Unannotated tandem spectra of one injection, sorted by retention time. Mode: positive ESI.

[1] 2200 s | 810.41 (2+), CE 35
# Mass,INTENSITY
666.07,23
679.81,48
680.45,44
722.58,22
736.37,100
737.02,74
788.13,30
1065.47,14
1164.54,26
1165.58,14

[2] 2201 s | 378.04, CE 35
# Mass,INTENSITY
309.97,100

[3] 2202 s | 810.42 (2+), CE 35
# Mass,INTENSITY
666.10,15
680.08,52
722.61,17
736.59,100
737.45,8
788.10,18
793.62,7
1164.50,19
1165.57,10
1221.57,6

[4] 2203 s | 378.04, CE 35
# Mass,INTENSITY
309.96,100

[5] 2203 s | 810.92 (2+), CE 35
# Mass,INTENSITY
666.08,13
680.05,53
722.61,14
736.59,100
788.13,20
793.15,7
1065.52,8
1164.51,17
1165.57,9
1221.58,7

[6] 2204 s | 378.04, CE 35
# Mass,INTENSITY
309.95,100

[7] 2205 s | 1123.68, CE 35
# Mass,INTENSITY
863.59,2
898.59,2
994.58,7
1037.61,4
1065.60,100
1066.60,4
1095.68,4
1105.65,25

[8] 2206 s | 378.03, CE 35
# Mass,INTENSITY
309.95,100

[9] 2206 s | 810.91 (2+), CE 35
# Mass,INTENSITY
666.04,14
680.06,52
722.64,14
736.59,100
737.45,7
788.14,16
1065.50,7
1164.50,16
1165.54,10
1221.55,7

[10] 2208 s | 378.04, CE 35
# Mass,INTENSITY
309.99,100

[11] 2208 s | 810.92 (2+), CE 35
# Mass,INTENSITY
666.05,17
679.82,35
680.50,22
722.58,14
736.59,100
737.45,8
788.12,21
1065.47,8
1164.53,16
1165.52,10

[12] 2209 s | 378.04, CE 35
# Mass,INTENSITY
309.98,100

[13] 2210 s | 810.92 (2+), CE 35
# Mass,INTENSITY
665.86,18
679.80,52
680.46,41
722.62,25
736.34,100
737.01,76
788.10,29
793.18,15
1164.54,29
1165.59,16

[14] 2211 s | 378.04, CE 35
# Mass,INTENSITY
309.98,100

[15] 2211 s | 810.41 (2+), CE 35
# Mass,INTENSITY
666.07,23
679.86,52
680.52,33
722.41,13
736.34,100
737.00,74
787.92,20
1065.52,13
1164.52,26
1165.57,16

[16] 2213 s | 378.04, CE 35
# Mass,INTENSITY
309.94,100

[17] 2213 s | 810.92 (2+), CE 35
# Mass,INTENSITY
679.79,50
680.48,46
722.59,23
736.34,100
737.02,81
788.16,30
793.66,13
1065.50,15
1164.54,33
1165.54,17

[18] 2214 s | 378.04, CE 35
# Mass,INTENSITY
309.96,100

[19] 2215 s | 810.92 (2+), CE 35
# Mass,INTENSITY
665.84,8
679.79,28
680.48,25
722.39,8
736.56,100
788.09,18
793.24,8
1065.55,8
1164.53,18
1165.58,9

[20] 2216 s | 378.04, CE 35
# Mass,INTENSITY
309.95,100

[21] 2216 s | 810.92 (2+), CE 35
# Mass,INTENSITY
666.10,15
680.05,53
722.62,14
736.57,100
788.17,19
793.56,9
1065.50,9
1164.54,20
1165.55,10
1221.61,8

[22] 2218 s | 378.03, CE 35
# Mass,INTENSITY
309.97,100

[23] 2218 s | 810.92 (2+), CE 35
# Mass,INTENSITY
666.12,13
679.84,32
680.52,23
722.73,14
736.60,100
787.91,11
788.52,9
793.17,9
1164.53,19
1165.55,8

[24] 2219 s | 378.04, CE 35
# Mass,INTENSITY
309.98,100

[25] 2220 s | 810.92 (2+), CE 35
# Mass,INTENSITY
666.09,15
680.09,48
722.64,15
736.58,100
737.45,7
787.90,9
788.52,10
1065.46,8
1164.51,18
1165.57,10

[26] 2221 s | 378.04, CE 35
# Mass,INTENSITY
309.97,100

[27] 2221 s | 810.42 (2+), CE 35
# Mass,INTENSITY
666.04,20
679.85,55
680.51,39
722.61,20
736.39,100
737.03,85
787.83,15
788.57,19
793.15,18
1164.51,27

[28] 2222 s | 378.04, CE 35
# Mass,INTENSITY
309.93,100

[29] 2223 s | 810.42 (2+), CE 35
# Mass,INTENSITY
666.08,24
679.79,54
680.49,45
723.14,15
736.34,100
737.01,79
788.10,35
1164.51,30
1165.54,17
1221.54,14

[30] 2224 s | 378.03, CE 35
# Mass,INTENSITY
309.96,100

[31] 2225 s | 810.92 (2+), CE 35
# Mass,INTENSITY
665.84,14
680.05,84
722.43,12
736.37,100
736.99,72
788.10,27
793.57,11
1065.47,12
1164.54,26
1165.56,16

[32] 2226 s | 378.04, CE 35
# Mass,INTENSITY
309.97,100

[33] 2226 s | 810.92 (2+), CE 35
# Mass,INTENSITY
666.07,13
680.04,51
722.67,15
736.58,100
787.89,11
788.54,9
793.13,7
1065.50,9
1164.50,17
1165.55,12

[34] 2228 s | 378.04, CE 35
# Mass,INTENSITY
309.98,100

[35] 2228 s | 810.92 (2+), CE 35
# Mass,INTENSITY
665.89,9
680.09,53
722.65,15
736.58,100
787.90,10
788.59,8
793.57,8
1065.45,7
1164.52,16
1165.58,11

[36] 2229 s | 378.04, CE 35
# Mass,INTENSITY
309.98,100

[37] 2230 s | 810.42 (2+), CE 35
# Mass,INTENSITY
666.10,14
679.88,35
680.53,24
722.59,15
736.59,100
787.87,10
788.55,9
1065.45,9
1164.55,18
1165.55,10

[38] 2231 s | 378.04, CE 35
# Mass,INTENSITY
309.97,100

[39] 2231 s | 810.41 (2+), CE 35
# Mass,INTENSITY
666.46,8
680.06,50
722.67,13
736.55,100
737.39,10
788.17,19
1065.46,7
1164.53,17
1165.58,10
1221.51,7

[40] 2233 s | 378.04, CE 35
# Mass,INTENSITY
309.96,100

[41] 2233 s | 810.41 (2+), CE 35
# Mass,INTENSITY
666.09,16
680.05,52
722.33,8
736.57,100
737.46,7
788.11,18
793.28,10
1164.54,18
1165.57,9
1221.58,9

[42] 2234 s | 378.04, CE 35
# Mass,INTENSITY
309.96,100

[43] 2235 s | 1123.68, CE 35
# Mass,INTENSITY
863.48,3
994.57,7
1037.59,4
1065.61,100
1066.69,4
1095.63,4
1105.68,26

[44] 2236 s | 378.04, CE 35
# Mass,INTENSITY
309.96,100

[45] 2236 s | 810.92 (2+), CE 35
# Mass,INTENSITY
666.12,23
680.14,89
723.00,13
736.36,100
737.03,79
788.10,31
793.56,12
1065.45,13
1164.53,28
1165.58,18

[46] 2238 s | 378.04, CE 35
# Mass,INTENSITY
309.96,100

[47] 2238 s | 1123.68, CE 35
# Mass,INTENSITY
863.42,3
994.60,7
1037.65,4
1065.59,100
1066.72,3
1095.65,3
1105.65,24

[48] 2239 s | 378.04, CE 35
# Mass,INTENSITY
309.96,100

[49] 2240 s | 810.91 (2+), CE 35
# Mass,INTENSITY
666.09,16
680.05,55
722.43,7
736.59,100
788.13,16
793.16,7
1065.53,7
1164.55,18
1165.54,10
1221.57,7

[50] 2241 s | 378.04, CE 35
# Mass,INTENSITY
309.98,100

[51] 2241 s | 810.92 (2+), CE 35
# Mass,INTENSITY
666.07,15
680.06,52
722.63,14
736.60,100
787.91,10
788.53,11
1065.46,8
1164.57,18
1165.50,9
1221.53,8

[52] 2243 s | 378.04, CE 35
# Mass,INTENSITY
309.96,100

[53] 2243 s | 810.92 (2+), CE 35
# Mass,INTENSITY
666.09,21
680.07,85
722.67,21
736.37,100
737.00,67
787.87,19
788.51,13
793.64,13
1164.54,28
1165.58,14

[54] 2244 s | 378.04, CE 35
# Mass,INTENSITY
309.97,100

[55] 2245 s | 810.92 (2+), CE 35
# Mass,INTENSITY
666.09,16
680.08,55
722.38,10
736.59,100
737.45,8
787.88,12
788.62,9
793.24,10
1164.54,17
1165.57,11

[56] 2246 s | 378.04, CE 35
# Mass,INTENSITY
309.99,100

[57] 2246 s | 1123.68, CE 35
# Mass,INTENSITY
863.41,3
994.58,8
1037.62,4
1065.63,100
1066.59,3
1095.64,4
1105.66,24

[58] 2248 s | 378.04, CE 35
# Mass,INTENSITY
309.98,100

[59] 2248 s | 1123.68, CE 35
# Mass,INTENSITY
863.54,2
994.62,7
1037.62,5
1065.61,100
1066.64,4
1095.64,4
1105.65,25

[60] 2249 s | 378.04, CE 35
# Mass,INTENSITY
309.96,100

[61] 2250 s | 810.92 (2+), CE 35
# Mass,INTENSITY
665.83,9
680.04,55
722.57,13
736.58,100
737.43,8
787.87,12
788.67,11
793.15,8
1164.51,17
1165.59,10

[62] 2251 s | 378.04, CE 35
# Mass,INTENSITY
309.98,100

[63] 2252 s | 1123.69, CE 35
# Mass,INTENSITY
863.45,3
994.61,7
1037.65,4
1065.62,100
1066.71,3
1095.64,4
1105.66,25

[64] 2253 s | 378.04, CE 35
# Mass,INTENSITY
309.97,100

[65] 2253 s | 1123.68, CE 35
# Mass,INTENSITY
863.52,2
994.58,7
1037.63,4
1065.62,100
1066.70,4
1095.64,3
1105.67,24

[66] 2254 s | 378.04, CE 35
# Mass,INTENSITY
309.95,100

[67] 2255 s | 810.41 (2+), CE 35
# Mass,INTENSITY
666.13,21
679.87,52
680.50,38
722.65,21
736.38,100
737.00,68
788.11,27
1065.52,12
1164.52,28
1165.61,16

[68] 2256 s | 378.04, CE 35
# Mass,INTENSITY
309.93,100

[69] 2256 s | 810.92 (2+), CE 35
# Mass,INTENSITY
666.18,25
679.82,54
680.50,36
722.63,25
736.38,100
737.02,76
788.11,33
793.16,15
1164.54,31
1165.56,17

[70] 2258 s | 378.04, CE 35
# Mass,INTENSITY
309.95,100

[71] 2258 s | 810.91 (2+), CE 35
# Mass,INTENSITY
666.08,13
680.05,55
722.37,8
736.57,100
737.46,10
787.98,13
793.25,8
1065.50,7
1164.50,18
1165.56,10

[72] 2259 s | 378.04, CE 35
# Mass,INTENSITY
309.95,100

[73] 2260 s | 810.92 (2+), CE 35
# Mass,INTENSITY
665.82,8
680.03,53
722.40,9
723.02,8
736.59,100
788.09,18
1065.50,8
1164.53,17
1165.59,9
1221.52,8

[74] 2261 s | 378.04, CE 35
# Mass,INTENSITY
309.94,100

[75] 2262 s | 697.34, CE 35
# Mass,INTENSITY
469.23,100

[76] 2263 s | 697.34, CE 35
# Mass,INTENSITY
469.24,100

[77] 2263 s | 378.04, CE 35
# Mass,INTENSITY
309.96,100

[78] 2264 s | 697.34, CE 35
# Mass,INTENSITY
469.23,100

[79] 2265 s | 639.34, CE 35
# Mass,INTENSITY
211.15,48
411.27,34
459.36,62
467.25,29
477.32,40
495.36,46
595.23,29
603.30,27
607.25,46
621.32,100

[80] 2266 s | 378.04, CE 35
# Mass,INTENSITY
309.98,100

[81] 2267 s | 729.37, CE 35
# Mass,INTENSITY
469.25,82
501.25,100
567.29,3
711.38,3

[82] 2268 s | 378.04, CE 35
# Mass,INTENSITY
309.99,100

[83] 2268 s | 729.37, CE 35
# Mass,INTENSITY
469.23,80
501.25,100
567.36,3
711.29,4

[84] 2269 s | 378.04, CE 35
# Mass,INTENSITY
310.01,100

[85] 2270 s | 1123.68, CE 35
# Mass,INTENSITY
863.48,3
994.61,7
1037.64,4
1065.64,100
1066.58,3
1095.65,3
1105.65,24

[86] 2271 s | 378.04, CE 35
# Mass,INTENSITY
309.97,100

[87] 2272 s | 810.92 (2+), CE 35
# Mass,INTENSITY
665.85,8
679.78,29
680.46,26
722.58,14
736.58,100
737.46,8
788.07,17
1065.44,8
1164.52,17
1165.60,10

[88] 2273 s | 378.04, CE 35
# Mass,INTENSITY
309.98,100

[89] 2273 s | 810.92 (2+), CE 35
# Mass,INTENSITY
666.07,15
680.03,52
722.62,14
736.58,100
788.09,18
793.20,8
1065.51,9
1164.51,18
1165.54,9
1221.51,8

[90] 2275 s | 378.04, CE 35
# Mass,INTENSITY
309.98,100

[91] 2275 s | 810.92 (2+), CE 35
# Mass,INTENSITY
665.89,9
680.06,55
722.66,15
736.59,100
737.46,8
788.12,16
1065.54,8
1164.57,19
1165.61,10
1221.56,8

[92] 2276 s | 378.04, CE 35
# Mass,INTENSITY
309.96,100

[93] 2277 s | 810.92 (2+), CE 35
# Mass,INTENSITY
666.04,14
679.82,30
680.46,25
722.41,9
736.59,100
737.46,10
787.86,12
788.65,10
1164.55,18
1165.56,9

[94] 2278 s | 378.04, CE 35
# Mass,INTENSITY
309.98,100

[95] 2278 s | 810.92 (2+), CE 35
# Mass,INTENSITY
666.10,15
679.84,35
680.50,20
722.63,14
736.58,100
788.13,17
793.19,7
1065.47,8
1164.50,15
1165.51,10

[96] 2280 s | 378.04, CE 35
# Mass,INTENSITY
309.97,100

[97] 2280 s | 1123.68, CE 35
# Mass,INTENSITY
863.53,3
994.58,7
1037.63,4
1065.60,100
1066.55,3
1095.63,4
1105.66,25

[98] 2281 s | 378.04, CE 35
# Mass,INTENSITY
310.00,100

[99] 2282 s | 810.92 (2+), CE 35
# Mass,INTENSITY
666.04,13
680.07,50
722.65,13
736.59,100
737.46,10
788.13,20
793.23,10
1164.49,16
1165.57,9
1221.59,7

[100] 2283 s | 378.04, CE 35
# Mass,INTENSITY
309.95,100

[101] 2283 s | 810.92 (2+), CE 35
# Mass,INTENSITY
666.09,14
680.04,48
722.61,15
736.68,100
787.87,9
788.47,8
793.31,8
1065.53,7
1164.56,17
1221.57,7

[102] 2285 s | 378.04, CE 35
# Mass,INTENSITY
309.96,100

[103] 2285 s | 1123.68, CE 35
# Mass,INTENSITY
863.52,2
994.60,7
1037.66,4
1065.63,100
1066.60,3
1095.62,3
1105.65,24

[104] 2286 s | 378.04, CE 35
# Mass,INTENSITY
309.98,100

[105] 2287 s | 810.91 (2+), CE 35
# Mass,INTENSITY
666.12,22
679.88,52
680.50,33
722.39,13
736.38,100
736.99,68
787.88,17
788.51,13
1164.54,25
1165.56,14

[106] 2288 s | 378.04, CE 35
# Mass,INTENSITY
309.98,100

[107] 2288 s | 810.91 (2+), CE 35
# Mass,INTENSITY
666.11,14
680.07,52
722.64,14
736.60,100
737.48,8
787.85,10
1065.48,8
1164.49,18
1165.59,10
1221.55,8

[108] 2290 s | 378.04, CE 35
# Mass,INTENSITY
309.94,100

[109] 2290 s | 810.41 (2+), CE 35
# Mass,INTENSITY
666.10,13
679.86,32
680.52,20
722.66,13
736.64,100
788.14,18
793.61,8
1065.48,7
1164.52,16
1165.57,9

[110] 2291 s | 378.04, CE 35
# Mass,INTENSITY
309.97,100

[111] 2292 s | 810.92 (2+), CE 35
# Mass,INTENSITY
666.14,15
679.86,34
680.53,23
722.40,8
736.57,100
737.45,8
788.09,19
1065.50,8
1164.56,17
1165.61,8

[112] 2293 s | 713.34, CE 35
# Mass,INTENSITY
469.26,70
485.21,63
528.31,59
569.32,54
583.33,42
611.33,82
612.28,90
653.30,50
667.36,47
695.35,100

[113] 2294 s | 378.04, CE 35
# Mass,INTENSITY
309.97,100

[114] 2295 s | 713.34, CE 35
# Mass,INTENSITY
385.29,47
469.27,83
485.24,75
528.30,57
569.36,59
583.38,45
611.31,92
612.29,100
653.34,57
695.31,89

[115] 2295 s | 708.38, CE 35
# Mass,INTENSITY
285.17,37
439.36,100
475.26,73
493.28,53
511.21,63
654.81,41
655.58,44
664.34,33
689.50,48
690.52,36

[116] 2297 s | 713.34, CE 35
# Mass,INTENSITY
469.21,80
485.27,65
528.38,53
541.26,42
569.23,59
583.34,46
611.35,97
612.31,100
653.34,54
695.33,94

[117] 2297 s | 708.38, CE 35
# Mass,INTENSITY
465.36,49
466.51,31
509.41,26
546.41,33
635.35,26
664.34,92
665.27,69
689.92,35
690.57,100
691.51,37

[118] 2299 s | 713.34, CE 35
# Mass,INTENSITY
385.20,42
469.26,83
485.25,64
528.24,63
569.33,56
583.35,50
611.36,90
612.29,100
653.31,56
695.33,89

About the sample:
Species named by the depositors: Eucommia ulmoides
Mass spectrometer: LTQ-FT (Thermo Fisher Scientific)
This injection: isolate: KDRI2022_SE33_EU0001; organism: Eucommia ulmoides; tissue: leaf
Data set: Eucommia ulmoides leaf metabolite analysis
